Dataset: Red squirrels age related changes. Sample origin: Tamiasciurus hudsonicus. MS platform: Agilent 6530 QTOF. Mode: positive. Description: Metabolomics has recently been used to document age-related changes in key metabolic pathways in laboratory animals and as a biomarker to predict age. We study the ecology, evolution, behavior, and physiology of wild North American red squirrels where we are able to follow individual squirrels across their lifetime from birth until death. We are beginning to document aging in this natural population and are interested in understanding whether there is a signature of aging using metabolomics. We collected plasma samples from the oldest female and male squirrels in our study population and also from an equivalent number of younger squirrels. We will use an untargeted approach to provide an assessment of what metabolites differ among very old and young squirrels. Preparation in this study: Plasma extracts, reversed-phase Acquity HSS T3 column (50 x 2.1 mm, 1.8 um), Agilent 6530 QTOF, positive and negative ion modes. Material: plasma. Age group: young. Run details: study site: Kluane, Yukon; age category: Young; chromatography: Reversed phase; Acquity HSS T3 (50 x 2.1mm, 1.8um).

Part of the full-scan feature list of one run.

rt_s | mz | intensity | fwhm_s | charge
1573 | 601.520 | 5.7e3 | 6 | 1
1573 | 828.648 | 4.4e3 | 7 | 1
1574 | 921.754 | 5.3e3 | 58 | -
1574 | 664.589 | 5.2e3 | 6 | -
1574 | 98.962 | 3.3e3 | 145 | -
1574 | 691.534 | 9.9e3 | 6 | 1
1574 | 748.623 | 4.7e3 | 7 | 1
1574 | 569.369 | 4.5e3 | 5 | 1
1575 | 140.995 | 1.3e4 | 175 | -
1575 | 205.988 | 3.2e3 | 160 | -
1576 | 173.962 | 7.4e3 | 160 | -
1577 | 803.636 | 4.0e3 | 11 | -
1580 | 133.930 | 4.7e3 | 143 | -
1582 | 855.733 | 6.5e3 | 47 | 1
1583 | 145.955 | 1.7e4 | 176 | 1
1583 | 169.984 | 6.1e3 | 145 | -
1585 | 369.352 | 1.6e4 | 122 | -
1585 | 186.982 | 1.5e4 | 161 | -
1585 | 182.970 | 6.8e3 | 36 | -
1585 | 909.787 | 5.7e3 | 110 | -
1585 | 167.010 | 5.8e3 | 46 | -
1587 | 689.569 | 4.8e3 | 15 | -
1588 | 174.958 | 7.8e3 | 144 | -
1589 | 910.789 | 3.7e3 | 112 | -
1589 | 774.639 | 1.5e4 | 8 | 1
1589 | 796.620 | 5.1e3 | 8 | 1
1590 | 787.666 | 1.4e4 | 8 | 1
1590 | 893.737 | 4.3e3 | 49 | -
1590 | 99.969 | 1.5e4 | 176 | -
1590 | 591.497 | 7.6e3 | 6 | 1
1590 | 824.652 | 5.2e3 | 8 | 1
1590 | 810.618 | 4.4e3 | 9 | -
1590 | 809.645 | 4.1e3 | 6 | -
1590 | 732.590 | 3.6e3 | 6 | -
1592 | 892.741 | 6.0e3 | 35 | -
1593 | 690.616 | 4.4e3 | 81 | -
1598 | 790.634 | 7.5e3 | 8 | 1
1598 | 813.685 | 1.6e4 | 7 | 1
1598 | 691.534 | 1.5e4 | 7 | 1
1598 | 835.666 | 4.1e3 | 7 | 1
1599 | 426.318 | 3.4e3 | 4 | 2
1599 | 667.538 | 7.0e3 | 9 | 1
1600 | 101.965 | 6.1e3 | 160 | -
1600 | 605.478 | 5.8e3 | 7 | 1
1601 | 894.747 | 3.3e3 | 52 | -
1602 | 668.546 | 3.4e3 | 7 | -
1603 | 717.552 | 3.4e3 | 7 | 1
1604 | 159.983 | 5.7e3 | 146 | -
1605 | 135.926 | 3.3e3 | 143 | -
1607 | 749.551 | 4.7e3 | 16 | 1
1610 | 697.582 | 8.6e3 | 107 | -
1610 | 840.652 | 4.1e3 | 8 | -
1611 | 900.714 | 1.7e4 | 63 | -
1611 | 824.657 | 3.9e3 | 8 | 1
1611 | 782.595 | 3.3e3 | 7 | 1
1613 | 370.356 | 5.4e3 | 120 | -
1614 | 176.953 | 5.2e3 | 143 | -
1615 | 816.650 | 6.2e3 | 14 | 1
1616 | 929.758 | 5.2e3 | 101 | -
1617 | 901.717 | 6.0e3 | 57 | -
1617 | 138.972 | 4.3e3 | 146 | -
1617 | 800.655 | 4.2e3 | 10 | 1
1619 | 930.763 | 3.8e3 | 101 | -
1620 | 673.582 | 6.9e3 | 117 | -
1623 | 875.712 | 5.5e3 | 91 | -
1624 | 182.971 | 5.9e3 | 41 | -
1626 | 758.223 | 3.6e3 | 7 | 1
1627 | 666.619 | 4.6e3 | 97 | -
1627 | 74.097 | 4.6e3 | 120 | -
1627 | 693.546 | 3.2e3 | 7 | 1
1628 | 667.537 | 1.1e4 | 7 | 1
1631 | 801.682 | 4.9e3 | 10 | -
1633 | 711.563 | 3.7e3 | 31 | -
1640 | 866.666 | 6.0e3 | 9 | -
1640 | 867.690 | 4.1e3 | 7 | -
1641 | 915.704 | 3.9e3 | 60 | -
1642 | 182.969 | 6.1e3 | 6 | -
1642 | 167.011 | 6.3e3 | 98 | -
1645 | 914.695 | 3.7e3 | 19 | -
1645 | 158.999 | 3.2e3 | 103 | -
1647 | 913.692 | 5.3e3 | 20 | -
1647 | 842.670 | 6.4e3 | 10 | -
1655 | 645.589 | 4.1e3 | 7 | 1
1656 | 644.594 | 7.1e3 | 7 | -
1657 | 182.972 | 6.2e3 | 39 | -
1657 | 876.728 | 3.3e3 | 79 | 1
1670 | 143.031 | 4.5e3 | 165 | -
1670 | 167.069 | 3.6e3 | 73 | -
1670 | 158.999 | 3.5e3 | 36 | -
1672 | 110.009 | 3.6e3 | 199 | -
1673 | 687.560 | 4.7e3 | 51 | -
1677 | 913.691 | 5.3e3 | 17 | 1
1677 | 393.298 | 4.7e3 | 100 | 1
1679 | 815.699 | 3.5e3 | 10 | 1
1682 | 633.511 | 3.6e3 | 10 | -
1683 | 619.529 | 6.5e3 | 8 | 1
1685 | 167.069 | 3.3e3 | 9 | -
1686 | 141.959 | 1.4e4 | 175 | -
1686 | 903.744 | 6.1e3 | 23 | 1
1687 | 867.741 | 3.9e3 | 29 | 1
1687 | 608.998 | 3.8e3 | 145 | -
1689 | 879.743 | 8.9e3 | 38 | -
1689 | 905.759 | 5.3e3 | 18 | -
1689 | 141.000 | 1.2e4 | 8 | -
1689 | 393.376 | 4.6e3 | 8 | -
1690 | 922.266 | 7.4e3 | 8 | -
1690 | 174.970 | 6.7e3 | 8 | -
1690 | 176.966 | 4.3e3 | 8 | -
1690 | 370.424 | 3.2e3 | 8 | -
1691 | 696.757 | 1.5e4 | 8 | 1
1691 | 923.014 | 6.0e3 | 9 | 1
1691 | 673.752 | 5.4e3 | 9 | -
1691 | 101.961 | 5.4e3 | 8 | -
1692 | 875.957 | 3.6e3 | 8 | -
1692 | 672.749 | 2.1e4 | 8 | -
1692 | 141.964 | 1.3e4 | 8 | -
1692 | 99.965 | 1.3e4 | 8 | -
1692 | 905.000 | 5.4e3 | 9 | -
1692 | 895.983 | 5.1e3 | 6 | -
1693 | 369.422 | 1.0e4 | 8 | -
1693 | 867.979 | 4.0e3 | 8 | -
1693 | 897.960 | 3.9e3 | 8 | -
1693 | 186.998 | 1.3e4 | 8 | -
1693 | 880.986 | 6.5e3 | 8 | -
1693 | 159.992 | 4.8e3 | 8 | -
1694 | 881.997 | 7.7e3 | 7 | -
1694 | 908.022 | 3.3e3 | 8 | -
1695 | 879.984 | 9.6e3 | 8 | -
1695 | 903.994 | 7.2e3 | 8 | -
1695 | 906.009 | 6.8e3 | 9 | -
1695 | 673.583 | 5.6e3 | 49 | -
1695 | 853.727 | 3.3e3 | 49 | -
1697 | 186.982 | 1.4e4 | 49 | 1
1697 | 897.713 | 3.6e3 | 8 | -
1697 | 875.717 | 3.2e3 | 28 | -
1697 | 369.352 | 1.0e4 | 49 | 1
1697 | 867.741 | 3.9e3 | 49 | -
1698 | 138.972 | 3.7e3 | 49 | -
1699 | 633.509 | 1.4e4 | 9 | 1
1699 | 176.953 | 4.8e3 | 49 | -
1700 | 145.955 | 1.5e4 | 49 | -
1701 | 608.999 | 3.5e3 | 49 | -
1701 | 697.582 | 3.5e3 | 49 | -
1702 | 897.706 | 3.5e3 | 22 | -
1705 | 167.011 | 6.6e3 | 49 | -
1707 | 645.547 | 7.1e3 | 9 | 1
1708 | 305.018 | 3.2e3 | 13 | -
1709 | 182.972 | 5.9e3 | 49 | -
1709 | 142.990 | 4.9e3 | 49 | -
1710 | 882.759 | 4.6e3 | 48 | -
1710 | 159.983 | 5.0e3 | 49 | -
1710 | 847.589 | 3.6e3 | 9 | 1
1712 | 173.962 | 6.6e3 | 49 | -
1713 | 393.298 | 5.1e3 | 49 | -
1714 | 881.755 | 8.5e3 | 48 | -
1718 | 74.097 | 4.8e3 | 49 | -
1719 | 141.959 | 1.4e4 | 49 | -
1720 | 140.995 | 1.2e4 | 49 | -
1721 | 158.999 | 4.0e3 | 49 | -
1723 | 903.744 | 1.1e4 | 46 | -
1723 | 861.663 | 3.2e3 | 27 | 1
1725 | 659.525 | 6.6e3 | 10 | -
1729 | 879.743 | 1.4e4 | 49 | -
1730 | 167.069 | 3.7e3 | 49 | -
1731 | 904.749 | 7.2e3 | 48 | -
1732 | 880.746 | 8.8e3 | 48 | -
1732 | 143.031 | 4.4e3 | 49 | -
1739 | 174.957 | 7.7e3 | 49 | -
1739 | 950.731 | 3.9e3 | 38 | 1
1740 | 907.767 | 7.3e3 | 39 | -
1740 | 687.563 | 3.5e3 | 49 | 1
1740 | 883.766 | 3.4e3 | 14 | -
1741 | 925.734 | 4.8e3 | 15 | 1
1742 | 906.762 | 1.8e4 | 28 | -
1742 | 921.751 | 7.2e3 | 14 | 1
1742 | 949.728 | 5.8e3 | 32 | -
1743 | 903.996 | 9.6e3 | 23 | 1
1743 | 142.995 | 4.7e3 | 22 | -
1744 | 695.754 | 1.1e4 | 22 | 1
1744 | 369.422 | 7.7e3 | 22 | -
1744 | 673.753 | 3.9e3 | 22 | -
1744 | 687.738 | 3.7e3 | 16 | 1
1744 | 159.008 | 3.5e3 | 22 | -
1745 | 879.986 | 1.3e4 | 24 | 1
1745 | 141.000 | 1.1e4 | 22 | -
1745 | 176.966 | 4.4e3 | 22 | -
1746 | 186.998 | 1.3e4 | 22 | 1
1746 | 881.999 | 7.4e3 | 23 | -
1746 | 182.988 | 5.2e3 | 21 | -
1746 | 138.976 | 3.6e3 | 22 | -
1746 | 393.375 | 4.8e3 | 22 | -
1746 | 110.006 | 3.4e3 | 22 | -
1747 | 173.974 | 5.9e3 | 22 | -
1750 | 145.960 | 1.4e4 | 22 | -
1750 | 951.000 | 4.1e3 | 22 | -
1751 | 883.004 | 3.8e3 | 22 | -
1751 | 167.080 | 3.7e3 | 22 | -
1751 | 922.267 | 8.7e3 | 22 | -
1752 | 923.013 | 1.1e4 | 20 | -
1752 | 949.997 | 6.4e3 | 22 | -
1753 | 169.996 | 5.2e3 | 22 | -
1754 | 141.964 | 1.5e4 | 22 | -
1754 | 924.015 | 4.7e3 | 21 | -
1756 | 101.961 | 5.5e3 | 22 | -
1757 | 99.965 | 1.3e4 | 22 | -
1757 | 875.959 | 3.5e3 | 22 | -
1760 | 167.022 | 6.1e3 | 22 | -
1760 | 926.996 | 4.7e3 | 22 | 1
1762 | 908.018 | 8.9e3 | 23 | -
1762 | 143.037 | 4.4e3 | 22 | -
1763 | 925.989 | 7.3e3 | 22 | -
1764 | 174.970 | 7.3e3 | 22 | -
1764 | 896.945 | 3.3e3 | 4 | -
1765 | 904.751 | 4.9e3 | 24 | -
1767 | 950.732 | 3.2e3 | 21 | 1
1770 | 673.583 | 3.4e3 | 9 | -
1776 | 895.688 | 9.0e3 | 29 | -
1776 | 673.591 | 3.8e3 | 9 | -
1780 | 896.691 | 6.0e3 | 29 | -
1788 | 182.971 | 5.5e3 | 6 | -
